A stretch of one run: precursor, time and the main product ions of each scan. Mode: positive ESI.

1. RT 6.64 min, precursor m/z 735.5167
      m/z  Relative
  87.0479       942
  89.0637      4360
 121.0698      2240
 131.0757      1005
 133.0913      8847
 134.0949       731
 147.0865      2080
 149.1021      1057
 165.0978      2561
 175.1039      1048
 177.1196      3999
 191.1144       764
 209.1253       867
 221.1473       796
 233.1994      7983
 234.2031      1494
 259.2162      1199
 277.2274      9999
 278.2310      2191
 303.2441       560
 321.2555      1167
 735.5159       558

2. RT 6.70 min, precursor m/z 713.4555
      m/z  Relative
 713.4553      9999

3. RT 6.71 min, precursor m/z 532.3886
      m/z  Relative
  89.0609      4794
 121.0661      6396
 122.0695       674
 133.0874      9027
 135.0824       745
 147.0821      3054
 149.0980      1339
 163.1134       827
 165.0926      6747
 166.0963       773
 177.1145      3156
 209.1193      2776
 233.1924      9486
 234.1958      1658
 277.2191      9999
 278.2223      2137
 315.1835       735
 321.2454      1173
 403.2360      4653
 404.2387       993
 515.3620      2749
 516.3651       785

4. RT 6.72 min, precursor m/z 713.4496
      m/z  Relative
 713.4501      9999

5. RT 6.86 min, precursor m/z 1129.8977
      m/z  Relative
 135.1169       179
 149.1327       287
 163.1485       327
 169.1237       238
 177.1650       245
 191.1800       205
 195.1388       276
 205.1958       159
 209.1546       240
 223.1700       248
 237.1846       154
 245.2271       252
 249.1858       291
 263.2018       276
 277.2167       178
 323.2744       507
 341.2850      1510
 342.2888       335
 359.2953      9999
 360.2987      2632
 361.3025       254
 699.5702       158

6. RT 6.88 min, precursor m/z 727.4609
      m/z  Relative
 727.4606      9999

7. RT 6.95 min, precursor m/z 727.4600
      m/z  Relative
 727.4602      9999

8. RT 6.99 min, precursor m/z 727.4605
      m/z  Relative
 727.4601      9999

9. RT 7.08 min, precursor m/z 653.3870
      m/z  Relative
 611.3535       260
 653.3872      9999

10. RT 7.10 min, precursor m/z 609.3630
      m/z  Relative
 345.2408       301
 567.3221       135
 607.3771       378
 609.3629      9999

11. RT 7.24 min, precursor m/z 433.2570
      m/z  Relative
 179.0347       341
 321.1261       596
 371.1864       350
 395.1626       354
 433.2567      9999

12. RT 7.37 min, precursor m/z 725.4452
      m/z  Relative
 724.2294       151
 725.3218       204
 725.4476      9999
 725.7305       145

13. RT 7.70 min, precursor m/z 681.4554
      m/z  Relative
 681.4540      9999

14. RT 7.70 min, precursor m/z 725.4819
      m/z  Relative
 725.4804      9999

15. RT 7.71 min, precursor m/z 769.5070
      m/z  Relative
 766.5385       162
 769.5076      9999

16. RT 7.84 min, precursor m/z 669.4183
      m/z  Relative
 519.2755       415
 669.4164      9999

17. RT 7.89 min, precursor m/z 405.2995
      m/z  Relative
 281.1842      1788
 319.1956      7561
 320.2001      1634
 337.2145      2592
 345.2363      1253
 403.2845      9999

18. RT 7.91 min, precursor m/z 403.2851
      m/z  Relative
 293.1393       688
 319.1986      1609
 337.2087      1366
 343.2671       592
 401.2666       414
 403.2853      9999

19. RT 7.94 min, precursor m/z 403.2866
      m/z  Relative
 319.1991       939
 337.2082       419
 343.2704       430
 403.2874      9999

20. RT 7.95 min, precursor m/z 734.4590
      m/z  Relative
  89.0626       311
 133.0887       431
 239.1108       151
 354.0798       406
 402.2460       120
 403.2917       261
 690.4278       217
 691.4305       122
 734.4557      9999

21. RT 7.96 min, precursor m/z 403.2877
      m/z  Relative
  83.0115       110
  98.9785       110
 125.0231       274
 189.1232        72
 201.0111        72
 210.1311       170
 219.1341        91
 293.1372       132
 319.1963       283
 321.2824       120
 337.2072        74
 359.2353       131
 377.2417       108
 378.2358       108
 401.4017        78
 403.2876      9999

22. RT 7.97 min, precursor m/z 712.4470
      m/z  Relative
  89.0623       100
 133.0881       157
 177.1142       134
 314.0884       144
 332.1026       317
 375.1765       126
 375.2031       134
 400.2760       107
 403.2813       222
 613.3553       100
 655.3785       124
 709.4502       104
 710.4755        96
 712.4459      9999

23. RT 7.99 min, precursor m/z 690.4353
      m/z  Relative
  89.0629       230
 128.9546        95
 133.0882       341
 239.1119        99
 277.2233       134
 403.2839       102
 419.2377        82
 550.5724        93
 551.5654        97
 552.5419        85
 625.3985       104
 679.4559        77
 687.9271        90
 688.4135        86
 690.4345      9999

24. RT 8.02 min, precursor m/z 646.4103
      m/z  Relative
  89.0622       109
 133.0892       204
 177.1157       107
 315.1878        75
 403.2882       108
 646.4086      9999

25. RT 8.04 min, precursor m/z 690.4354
      m/z  Relative
 233.1968       578
 377.2632       871
 550.5640      1251
 551.5598       556
 624.8965       564
 646.4077      1288
 646.9172       973
 647.4131       842
 687.4824       564
 690.4366      9999

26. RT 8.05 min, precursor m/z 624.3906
      m/z  Relative
 331.9604       132
 393.9746       281
 413.9827       159
 415.9784       172
 455.9936       198
 475.9973       258
 477.9951       431
 540.0121      1271
 541.0140       174
 558.0212       401
 622.0342      9999
 624.3903      1224

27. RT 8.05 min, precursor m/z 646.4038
      m/z  Relative
 133.0878       323
 643.9023       241
 646.4022      9999

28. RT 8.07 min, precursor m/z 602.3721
      m/z  Relative
  89.0599       158
 128.9526       145
 133.0867       191
 155.0705       101
 213.0909        89
 215.0996        83
 485.3584       187
 599.3626       184
 599.8608        89
 600.3700        93
 602.3696      9999

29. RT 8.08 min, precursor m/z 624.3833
      m/z  Relative
 331.9547       138
 393.9703       263
 413.9787       176
 415.9718       160
 455.9890       196
 475.9932       253
 477.9907       408
 540.0070      1090
 541.0090       165
 558.0182       392
 622.0287      9999
 624.3866       360

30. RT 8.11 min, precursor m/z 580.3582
      m/z  Relative
 133.0870       294
 577.3464       355
 580.3585      9999

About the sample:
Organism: Homo sapiens
Acquired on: maXis
Preparation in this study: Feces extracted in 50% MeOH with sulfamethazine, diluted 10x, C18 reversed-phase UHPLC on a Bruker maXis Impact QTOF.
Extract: 50% methanol
Material: feces
Method: C18 RP-UHPLC, Bruker maXis Impact
Treatment: with buffer
Clinical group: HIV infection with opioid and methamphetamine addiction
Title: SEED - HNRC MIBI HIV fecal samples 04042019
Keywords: CMI, SEED, HIV, fecal, Human
MassIVE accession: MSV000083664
